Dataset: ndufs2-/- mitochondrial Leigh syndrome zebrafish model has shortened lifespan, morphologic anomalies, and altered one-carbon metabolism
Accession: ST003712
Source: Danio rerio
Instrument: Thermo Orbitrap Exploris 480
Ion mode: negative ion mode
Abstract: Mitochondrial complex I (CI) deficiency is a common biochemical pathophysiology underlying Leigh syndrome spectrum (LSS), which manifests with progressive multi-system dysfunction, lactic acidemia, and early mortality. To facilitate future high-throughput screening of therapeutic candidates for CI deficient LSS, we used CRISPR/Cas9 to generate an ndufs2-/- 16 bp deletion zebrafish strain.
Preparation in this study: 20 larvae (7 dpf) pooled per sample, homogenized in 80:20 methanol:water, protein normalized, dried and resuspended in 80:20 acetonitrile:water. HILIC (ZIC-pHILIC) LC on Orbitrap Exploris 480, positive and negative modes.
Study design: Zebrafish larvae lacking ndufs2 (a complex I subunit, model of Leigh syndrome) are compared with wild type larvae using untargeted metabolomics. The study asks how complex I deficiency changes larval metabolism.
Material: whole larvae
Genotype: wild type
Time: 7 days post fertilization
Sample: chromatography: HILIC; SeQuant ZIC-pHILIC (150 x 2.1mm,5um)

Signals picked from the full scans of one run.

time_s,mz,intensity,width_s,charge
458,415.106,1.5e8,16,1
458,271.005,5.0e6,6,-
458,308.099,3.6e6,4,-
458,108.013,2.5e6,7,-
458,125.011,2.5e6,6,-
459,414.110,4.0e7,14,1
460,249.023,2.5e7,9,1
460,499.052,4.8e6,7,1
460,308.099,4.6e6,6,1
460,128.010,4.2e6,6,-
463,126.003,7.0e6,13,1
465,271.005,4.9e6,10,1
465,173.082,3.8e6,9,1
466,124.008,1.0e8,6,-
466,128.010,4.3e6,19,-
466,155.002,3.4e6,20,-
468,145.062,1.2e8,7,1
468,154.063,8.0e6,7,-
468,127.052,6.6e6,10,1
468,466.124,2.2e6,14,1
469,145.062,1.0e8,4,1
469,146.066,6.3e6,7,1
469,102.056,4.8e6,4,1
469,165.041,4.6e6,9,1
469,787.118,3.7e6,10,1
469,323.038,2.4e6,10,1
470,124.008,4.3e7,9,-
470,99.009,2.3e6,16,-
472,145.062,9.9e7,11,1
472,540.055,2.6e7,11,1
472,283.265,1.4e7,139,1
472,662.103,1.1e7,11,1
472,102.056,7.4e6,7,1
472,131.047,5.4e6,4,-
473,124.008,1.5e7,4,-
475,226.997,2.3e7,20,1
475,165.020,6.8e6,13,-
475,208.986,3.6e6,21,-
475,191.020,2.4e6,34,-
475,194.032,2.2e6,10,1
476,131.047,1.6e7,6,1
476,175.025,7.1e6,4,-
478,195.051,5.0e6,9,1
479,228.994,7.7e6,19,-
479,142.999,3.2e6,21,-
479,173.010,3.0e6,19,1
482,346.056,4.5e6,6,-
483,175.025,1.9e8,11,1
483,104.036,1.0e7,4,-
483,115.004,3.5e6,13,1
483,351.057,3.1e6,7,1
483,328.059,2.7e6,11,1
485,359.043,9.1e6,7,1
485,174.017,5.9e6,16,1
485,664.119,5.1e6,10,1
485,272.089,3.1e6,9,1
486,306.077,8.5e7,10,1
486,165.020,3.3e7,6,-
486,168.043,1.8e7,6,1
486,176.029,1.2e7,14,1
486,307.081,9.8e6,10,1
486,146.046,5.6e6,6,-
488,165.020,4.9e7,7,-
488,214.049,1.2e7,9,1
488,225.065,3.9e6,6,1
488,324.094,3.2e6,7,1
488,284.268,2.7e6,17,1
488,89.025,2.6e6,20,-
489,104.036,1.3e7,9,1
490,146.046,1.3e8,4,1
490,242.080,2.5e7,14,1
490,168.043,1.8e7,11,1
490,128.036,1.1e7,6,1
490,315.082,2.3e6,4,1
492,102.056,8.9e6,6,1
492,329.113,3.6e6,7,1
493,146.046,1.8e8,7,1
493,165.020,5.8e7,11,1
493,128.036,1.5e7,7,1
493,147.050,1.0e7,9,1
493,121.030,7.6e6,17,1
493,315.082,4.0e6,7,1
495,147.050,1.0e7,7,1
495,102.056,6.9e6,7,1
499,256.237,2.9e6,44,1
499,160.062,2.7e6,9,1
500,132.031,7.8e7,7,1
500,267.073,4.5e6,10,1
500,88.041,2.8e6,13,1
500,287.050,2.2e6,6,1
503,132.031,7.4e7,10,1
503,175.048,6.8e6,10,1
503,89.036,2.6e6,10,-
505,428.027,6.0e6,10,1
505,487.101,4.3e6,10,1
505,302.100,2.9e6,4,1
506,291.084,4.9e6,7,1
506,110.986,4.9e6,6,-
506,329.031,2.7e6,11,1
508,273.039,3.0e7,9,1
